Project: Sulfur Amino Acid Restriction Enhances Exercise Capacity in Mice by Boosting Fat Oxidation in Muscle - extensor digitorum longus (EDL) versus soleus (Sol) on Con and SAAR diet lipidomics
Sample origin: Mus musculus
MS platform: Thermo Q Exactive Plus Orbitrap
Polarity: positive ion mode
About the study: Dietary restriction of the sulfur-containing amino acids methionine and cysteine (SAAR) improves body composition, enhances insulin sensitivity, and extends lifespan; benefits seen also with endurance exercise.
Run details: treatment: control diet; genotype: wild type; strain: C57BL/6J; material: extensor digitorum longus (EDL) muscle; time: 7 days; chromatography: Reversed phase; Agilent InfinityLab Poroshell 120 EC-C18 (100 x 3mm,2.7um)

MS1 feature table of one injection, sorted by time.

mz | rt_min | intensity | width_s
530.478 | 14.62 | 2.3e5 | 6
835.373 | 14.64 | 8.4e5 | 12
846.090 | 14.64 | 4.3e5 | 10
787.306 | 14.64 | 2.5e5 | 19
796.525 | 14.67 | 7.8e5 | 12
951.715 | 14.67 | 5.5e5 | 11
892.654 | 14.67 | 5.3e5 | 17
833.839 | 14.69 | 7.4e5 | 7
834.826 | 14.69 | 4.2e5 | 11
780.555 | 14.69 | 3.8e5 | 12
785.901 | 14.69 | 2.6e5 | 11
811.338 | 14.71 | 2.7e5 | 12
809.859 | 14.71 | 2.2e5 | 11
822.095 | 14.74 | 3.4e5 | 11
730.619 | 14.74 | 2.9e5 | 10
809.872 | 14.74 | 2.1e5 | 8
772.526 | 14.76 | 5.9e5 | 10
445.367 | 14.78 | 6.1e5 | 11
647.459 | 14.78 | 5.1e5 | 10
842.568 | 14.81 | 1.6e6 | 10
753.563 | 14.81 | 5.4e5 | 8
426.336 | 14.81 | 4.7e5 | 8
809.653 | 14.81 | 4.1e5 | 19
868.653 | 14.81 | 2.1e5 | 17
806.606 | 14.83 | 2.5e5 | 21
714.542 | 14.83 | 2.5e5 | 14
958.734 | 14.83 | 2.1e5 | 18
820.585 | 14.85 | 1.0e6 | 11
556.494 | 14.85 | 6.6e5 | 12
772.586 | 14.85 | 2.4e5 | 12
679.375 | 14.85 | 2.4e5 | 8
466.470 | 14.85 | 2.3e5 | 12
396.420 | 14.85 | 2.2e5 | 8
796.564 | 14.88 | 1.2e6 | 12
495.404 | 14.88 | 1.0e6 | 10
793.271 | 14.88 | 6.6e5 | 8
865.643 | 14.88 | 6.5e5 | 14
879.659 | 14.88 | 6.3e5 | 14
465.467 | 14.88 | 4.1e5 | 28
797.650 | 14.88 | 2.4e5 | 8
909.669 | 14.90 | 1.4e6 | 14
564.535 | 14.90 | 1.4e6 | 15
651.512 | 14.90 | 5.5e5 | 7
580.603 | 14.90 | 4.5e5 | 12
546.525 | 14.92 | 7.7e5 | 14
624.417 | 14.92 | 7.4e5 | 10
791.848 | 14.92 | 5.7e5 | 8
676.528 | 14.92 | 3.7e5 | 15
606.509 | 14.92 | 2.8e5 | 12
893.675 | 14.92 | 2.4e5 | 10
467.409 | 14.92 | 2.2e5 | 14
935.738 | 14.94 | 1.2e6 | 15
694.496 | 14.94 | 6.9e5 | 12
439.251 | 14.94 | 6.4e5 | 10
475.378 | 14.94 | 4.1e5 | 14
627.535 | 14.94 | 3.5e5 | 12
639.375 | 14.94 | 3.5e5 | 10
708.511 | 14.94 | 3.4e5 | 10
706.495 | 14.94 | 3.3e5 | 10
880.662 | 14.94 | 3.1e5 | 14
793.257 | 14.94 | 3.0e5 | 10
603.535 | 14.94 | 2.3e5 | 12
800.558 | 14.94 | 2.2e5 | 12
680.480 | 14.97 | 5.1e5 | 12
891.659 | 14.97 | 4.0e5 | 14
724.507 | 14.97 | 3.0e5 | 10
778.577 | 14.97 | 3.0e5 | 8
625.577 | 14.99 | 9.1e5 | 12
748.594 | 14.99 | 4.4e5 | 12
738.544 | 14.99 | 3.9e5 | 11
700.607 | 14.99 | 2.3e5 | 54
283.263 | 14.99 | 2.2e5 | 50
642.603 | 14.99 | 2.0e5 | 11
540.462 | 15.01 | 1.2e6 | 10
790.537 | 15.01 | 8.4e5 | 14
545.457 | 15.01 | 3.5e5 | 11
770.606 | 15.04 | 1.8e6 | 14
754.619 | 15.04 | 9.0e5 | 8
796.621 | 15.04 | 8.8e5 | 11
584.562 | 15.04 | 4.6e5 | 11
868.585 | 15.04 | 2.7e5 | 10
680.525 | 15.04 | 2.6e5 | 8
547.400 | 15.04 | 2.4e5 | 10
630.510 | 15.06 | 1.2e6 | 10
784.585 | 15.06 | 9.4e5 | 13
910.735 | 15.06 | 7.5e5 | 14
667.613 | 15.06 | 7.2e5 | 53
751.413 | 15.06 | 6.5e5 | 11
802.598 | 15.06 | 6.3e5 | 8
674.290 | 15.06 | 5.7e5 | 11
732.554 | 15.06 | 5.3e5 | 17
697.366 | 15.06 | 4.6e5 | 38
703.654 | 15.06 | 3.4e5 | 44
610.541 | 15.06 | 2.4e5 | 10
552.535 | 15.08 | 1.3e6 | 10
636.640 | 15.08 | 1.1e6 | 11
624.640 | 15.08 | 8.8e5 | 11
647.459 | 15.08 | 7.8e5 | 8
534.525 | 15.08 | 7.7e5 | 10
610.625 | 15.08 | 5.9e5 | 11
559.517 | 15.08 | 5.5e5 | 10
282.279 | 15.08 | 3.8e5 | 14
794.604 | 15.11 | 9.7e5 | 17
816.546 | 15.11 | 8.6e5 | 25
791.345 | 15.11 | 7.5e5 | 10
479.410 | 15.11 | 4.3e5 | 10
859.602 | 15.11 | 4.2e5 | 25
796.299 | 15.11 | 3.8e5 | 10
638.657 | 15.11 | 3.5e5 | 11
870.598 | 15.11 | 3.4e5 | 10
587.465 | 15.11 | 3.0e5 | 10
965.705 | 15.11 | 2.7e5 | 14
561.524 | 15.11 | 2.6e5 | 11
840.588 | 15.11 | 2.2e5 | 10
659.600 | 15.11 | 2.1e5 | 51
724.525 | 15.13 | 1.0e6 | 11
632.526 | 15.13 | 7.8e5 | 19
510.394 | 15.13 | 4.6e5 | 11
665.598 | 15.13 | 4.1e5 | 11
413.266 | 15.13 | 3.9e5 | 38
436.342 | 15.13 | 2.8e5 | 33
764.560 | 15.15 | 9.5e5 | 11
490.389 | 15.15 | 9.2e5 | 36
664.589 | 15.15 | 5.4e5 | 10
561.452 | 15.15 | 2.7e5 | 10
636.556 | 15.18 | 1.9e6 | 10
662.572 | 15.18 | 1.7e6 | 10
650.572 | 15.18 | 1.7e6 | 10
659.479 | 15.18 | 1.2e6 | 10
702.649 | 15.18 | 6.9e5 | 53
580.494 | 15.18 | 6.3e5 | 10
585.449 | 15.18 | 4.5e5 | 8
637.624 | 15.18 | 3.2e5 | 75
905.732 | 15.18 | 2.4e5 | 14
826.572 | 15.20 | 3.0e5 | 10
645.521 | 15.20 | 2.6e5 | 7
789.325 | 15.20 | 2.4e5 | 11
761.654 | 15.22 | 1.3e6 | 13
445.367 | 15.22 | 5.6e5 | 11
844.585 | 15.22 | 3.0e5 | 11
688.210 | 15.22 | 2.5e5 | 13
720.554 | 15.25 | 9.7e5 | 11
797.624 | 15.25 | 4.6e5 | 25
754.575 | 15.25 | 3.6e5 | 6
846.669 | 15.25 | 3.3e5 | 13
686.213 | 15.25 | 3.2e5 | 13
491.393 | 15.25 | 2.8e5 | 36
587.540 | 15.25 | 2.4e5 | 13
625.588 | 15.25 | 2.0e5 | 28
833.651 | 15.27 | 5.0e5 | 14
828.551 | 15.27 | 4.9e5 | 15
798.645 | 15.27 | 4.0e5 | 13
774.645 | 15.27 | 3.6e5 | 8
778.616 | 15.27 | 3.0e5 | 13
702.236 | 15.27 | 2.6e5 | 15
510.525 | 15.27 | 2.4e5 | 32
845.674 | 15.27 | 2.3e5 | 8
536.468 | 15.27 | 2.3e5 | 8
570.510 | 15.27 | 2.1e5 | 15
850.632 | 15.29 | 8.6e5 | 13
478.316 | 15.29 | 8.6e5 | 43
893.675 | 15.29 | 4.8e5 | 13
559.426 | 15.29 | 3.0e5 | 10
495.405 | 15.29 | 2.9e5 | 10
688.634 | 15.29 | 2.8e5 | 54
738.624 | 15.29 | 2.4e5 | 8
779.569 | 15.31 | 1.5e6 | 7
683.609 | 15.31 | 1.1e6 | 53
658.597 | 15.31 | 8.4e5 | 54
729.651 | 15.31 | 6.1e5 | 44
665.596 | 15.31 | 6.0e5 | 57
436.269 | 15.31 | 5.3e5 | 44
692.692 | 15.31 | 3.9e5 | 14
603.608 | 15.31 | 3.7e5 | 10
591.498 | 15.31 | 3.6e5 | 14
718.645 | 15.31 | 3.4e5 | 36
916.724 | 15.31 | 3.3e5 | 15
617.432 | 15.31 | 3.0e5 | 8
512.301 | 15.31 | 2.9e5 | 40
600.462 | 15.31 | 2.6e5 | 7
805.679 | 15.31 | 2.4e5 | 13
447.383 | 15.31 | 2.4e5 | 10
860.614 | 15.31 | 2.3e5 | 13
493.498 | 15.31 | 2.2e5 | 25
863.663 | 15.31 | 2.1e5 | 8
358.201 | 15.34 | 1.2e6 | 46
418.259 | 15.34 | 9.1e5 | 40
613.480 | 15.34 | 6.5e5 | 11
311.258 | 15.34 | 4.0e5 | 10
718.618 | 15.34 | 3.9e5 | 40
912.751 | 15.34 | 2.7e5 | 14
849.648 | 15.34 | 2.4e5 | 11
526.316 | 15.34 | 2.2e5 | 49
251.164 | 15.34 | 2.0e5 | 47
831.695 | 15.36 | 1.1e6 | 10
339.345 | 15.36 | 1.1e6 | 42
646.577 | 15.36 | 1.0e6 | 10
824.661 | 15.36 | 8.8e5 | 11
647.423 | 15.36 | 8.3e5 | 10
620.561 | 15.36 | 7.1e5 | 10
605.624 | 15.36 | 5.4e5 | 10
634.577 | 15.36 | 5.1e5 | 10
690.603 | 15.36 | 5.0e5 | 13
592.530 | 15.36 | 4.8e5 | 10
405.373 | 15.36 | 4.7e5 | 11
573.488 | 15.36 | 3.8e5 | 13
466.259 | 15.36 | 3.5e5 | 40
738.746 | 15.36 | 3.4e5 | 32
576.535 | 15.36 | 3.3e5 | 8
720.512 | 15.36 | 3.2e5 | 8
337.274 | 15.36 | 3.2e5 | 11
569.454 | 15.36 | 2.7e5 | 8
725.398 | 15.36 | 2.3e5 | 21
678.713 | 15.36 | 2.2e5 | 11
570.458 | 15.36 | 2.2e5 | 29
447.347 | 15.36 | 2.1e5 | 46
622.650 | 15.38 | 1.3e6 | 11
730.541 | 15.38 | 1.3e6 | 10
822.637 | 15.38 | 6.3e5 | 10
734.527 | 15.38 | 5.1e5 | 8
826.633 | 15.38 | 3.7e5 | 11
777.719 | 15.38 | 2.7e5 | 32
604.497 | 15.38 | 2.5e5 | 15
783.654 | 15.38 | 2.2e5 | 18
692.729 | 15.38 | 2.1e5 | 8
790.730 | 15.41 | 7.9e5 | 21
797.687 | 15.41 | 6.6e5 | 32
941.706 | 15.41 | 6.4e5 | 17
621.629 | 15.41 | 4.9e5 | 11
846.642 | 15.41 | 2.5e5 | 8
781.694 | 15.41 | 2.4e5 | 18
594.619 | 15.41 | 2.2e5 | 17
748.543 | 15.41 | 2.0e5 | 10
569.397 | 15.41 | 2.0e5 | 7
759.673 | 15.43 | 1.4e6 | 35
818.734 | 15.43 | 1.3e6 | 33
458.363 | 15.43 | 8.5e5 | 10
802.575 | 15.43 | 8.2e5 | 11
754.740 | 15.43 | 5.6e5 | 33
744.698 | 15.43 | 5.1e5 | 32
760.693 | 15.43 | 3.8e5 | 33
784.677 | 15.43 | 3.3e5 | 19
529.462 | 15.43 | 3.0e5 | 13
786.644 | 15.43 | 2.5e5 | 8
744.681 | 15.43 | 2.4e5 | 40
767.678 | 15.43 | 2.2e5 | 35
479.393 | 15.43 | 2.1e5 | 22
816.719 | 15.43 | 2.0e5 | 32
464.374 | 15.45 | 9.2e5 | 19
790.703 | 15.45 | 5.1e5 | 32
752.761 | 15.45 | 3.9e5 | 32
712.235 | 15.45 | 3.7e5 | 7
749.230 | 15.45 | 2.5e5 | 8
658.293 | 15.45 | 2.4e5 | 7
679.450 | 15.45 | 2.3e5 | 13
764.762 | 15.45 | 2.2e5 | 15
565.437 | 15.48 | 1.5e6 | 10
264.268 | 15.48 | 1.3e6 | 13
740.266 | 15.48 | 6.9e5 | 8
667.674 | 15.48 | 6.2e5 | 7
530.530 | 15.48 | 6.0e5 | 10
655.636 | 15.48 | 5.3e5 | 10
780.756 | 15.48 | 5.0e5 | 32
624.604 | 15.48 | 4.9e5 | 8
541.484 | 15.48 | 4.8e5 | 8
640.588 | 15.48 | 4.4e5 | 10
756.698 | 15.48 | 4.2e5 | 33
766.282 | 15.48 | 4.1e5 | 7
706.540 | 15.48 | 4.0e5 | 10
700.542 | 15.48 | 3.4e5 | 7
782.772 | 15.48 | 3.3e5 | 32
766.555 | 15.48 | 3.1e5 | 10
586.541 | 15.48 | 2.5e5 | 10
496.509 | 15.48 | 2.5e5 | 25
611.608 | 15.48 | 2.4e5 | 7
990.797 | 15.48 | 2.2e5 | 13
691.652 | 15.48 | 2.1e5 | 8
644.526 | 15.48 | 2.0e5 | 6
523.473 | 15.50 | 1.8e6 | 13
716.559 | 15.50 | 1.4e6 | 13
803.743 | 15.50 | 1.2e6 | 32
967.721 | 15.50 | 1.2e6 | 13
313.274 | 15.50 | 1.2e6 | 15
285.242 | 15.50 | 1.1e6 | 11
786.746 | 15.50 | 1.0e6 | 21
746.606 | 15.50 | 8.0e5 | 13
714.557 | 15.50 | 6.2e5 | 8
479.483 | 15.50 | 5.4e5 | 13
743.678 | 15.50 | 5.4e5 | 38
783.673 | 15.50 | 5.2e5 | 32
563.228 | 15.50 | 3.9e5 | 10
738.586 | 15.50 | 3.3e5 | 7
662.620 | 15.50 | 2.7e5 | 7
697.645 | 15.50 | 2.6e5 | 13
711.660 | 15.50 | 2.5e5 | 7
652.542 | 15.50 | 2.4e5 | 6
648.605 | 15.50 | 2.3e5 | 7
486.395 | 15.50 | 2.1e5 | 7
746.678 | 15.52 | 1.9e6 | 33
730.682 | 15.52 | 1.1e6 | 35
478.389 | 15.52 | 7.8e5 | 19
768.756 | 15.52 | 7.1e5 | 31
734.615 | 15.52 | 4.9e5 | 11
618.513 | 15.52 | 3.4e5 | 18
708.578 | 15.52 | 3.4e5 | 19
258.279 | 15.52 | 3.2e5 | 36
739.704 | 15.52 | 2.6e5 | 17
846.730 | 15.52 | 2.4e5 | 18
791.733 | 15.52 | 2.1e5 | 19
463.378 | 15.52 | 2.0e5 | 7
658.625 | 15.55 | 1.2e6 | 8
641.599 | 15.55 | 1.1e6 | 10
728.703 | 15.55 | 1.0e6 | 7
714.687 | 15.55 | 6.6e5 | 7
874.311 | 15.55 | 5.1e5 | 8
758.651 | 15.55 | 4.9e5 | 11
740.704 | 15.55 | 4.5e5 | 7
818.567 | 15.55 | 4.3e5 | 11
742.719 | 15.55 | 4.3e5 | 7
432.347 | 15.55 | 3.7e5 | 7
596.525 | 15.55 | 2.9e5 | 11
942.739 | 15.55 | 2.8e5 | 15
800.556 | 15.57 | 1.8e6 | 10
501.323 | 15.57 | 3.8e5 | 10
484.269 | 15.57 | 3.2e5 | 42
822.539 | 15.57 | 2.3e5 | 8
748.622 | 15.59 | 1.3e6 | 11
830.648 | 15.59 | 1.3e6 | 7
532.440 | 15.59 | 1.2e6 | 11
840.648 | 15.59 | 9.8e5 | 7
394.222 | 15.59 | 9.0e5 | 38
658.542 | 15.59 | 8.3e5 | 11
376.212 | 15.59 | 7.4e5 | 44
864.648 | 15.59 | 7.4e5 | 13
639.496 | 15.59 | 6.3e5 | 8
939.770 | 15.59 | 6.2e5 | 13
732.556 | 15.59 | 5.1e5 | 7
946.771 | 15.59 | 4.5e5 | 13
730.655 | 15.59 | 3.9e5 | 53
836.543 | 15.59 | 2.8e5 | 10
772.585 | 15.62 | 1.3e6 | 11
515.413 | 15.62 | 6.6e5 | 7
772.621 | 15.62 | 6.0e5 | 11
755.577 | 15.62 | 4.7e5 | 24
550.491 | 15.62 | 4.5e5 | 6
763.896 | 15.62 | 3.6e5 | 17
553.310 | 15.62 | 3.6e5 | 13
794.612 | 15.62 | 3.5e5 | 21
735.904 | 15.62 | 2.8e5 | 15
787.554 | 15.62 | 2.4e5 | 19
694.495 | 15.64 | 1.0e6 | 19
663.261 | 15.64 | 7.0e5 | 6
701.410 | 15.64 | 5.4e5 | 18
920.725 | 15.64 | 5.2e5 | 19
824.585 | 15.64 | 3.7e5 | 17
663.639 | 15.64 | 3.7e5 | 19
851.614 | 15.64 | 3.6e5 | 18
665.095 | 15.64 | 3.5e5 | 13
788.521 | 15.64 | 3.2e5 | 14
662.917 | 15.66 | 1.8e6 | 17
495.233 | 15.66 | 1.3e6 | 15
800.537 | 15.66 | 8.3e5 | 18
767.556 | 15.66 | 6.6e5 | 18
751.216 | 15.66 | 6.6e5 | 19
749.906 | 15.66 | 5.8e5 | 18
789.532 | 15.66 | 5.6e5 | 19
633.402 | 15.66 | 4.4e5 | 15
765.249 | 15.66 | 4.3e5 | 18
589.480 | 15.66 | 4.2e5 | 11
786.521 | 15.66 | 4.1e5 | 10
781.266 | 15.66 | 3.3e5 | 14
309.067 | 15.66 | 3.3e5 | 7
664.652 | 15.66 | 2.1e5 | 13
794.548 | 15.69 | 1.9e6 | 17
778.553 | 15.69 | 1.9e6 | 15
608.383 | 15.69 | 1.3e6 | 6
749.538 | 15.69 | 9.1e5 | 19
790.573 | 15.69 | 9.1e5 | 17
311.104 | 15.69 | 5.1e5 | 8
611.385 | 15.69 | 4.1e5 | 7
667.447 | 15.69 | 3.0e5 | 13
704.558 | 15.71 | 1.7e6 | 14
307.109 | 15.71 | 1.7e6 | 11
809.568 | 15.71 | 1.6e6 | 15
809.650 | 15.71 | 1.6e6 | 11
499.261 | 15.71 | 1.4e6 | 10
665.001 | 15.71 | 1.3e6 | 15
443.198 | 15.71 | 1.2e6 | 11
387.135 | 15.71 | 1.2e6 | 11
555.324 | 15.71 | 1.2e6 | 10
363.172 | 15.71 | 1.0e6 | 11
774.636 | 15.71 | 9.5e5 | 14
836.594 | 15.71 | 8.8e5 | 19
801.534 | 15.71 | 8.0e5 | 15
549.488 | 15.71 | 7.8e5 | 19
850.610 | 15.71 | 6.4e5 | 21
794.585 | 15.71 | 5.4e5 | 15
749.896 | 15.71 | 5.0e5 | 17
761.501 | 15.71 | 4.7e5 | 13
791.556 | 15.71 | 4.5e5 | 19
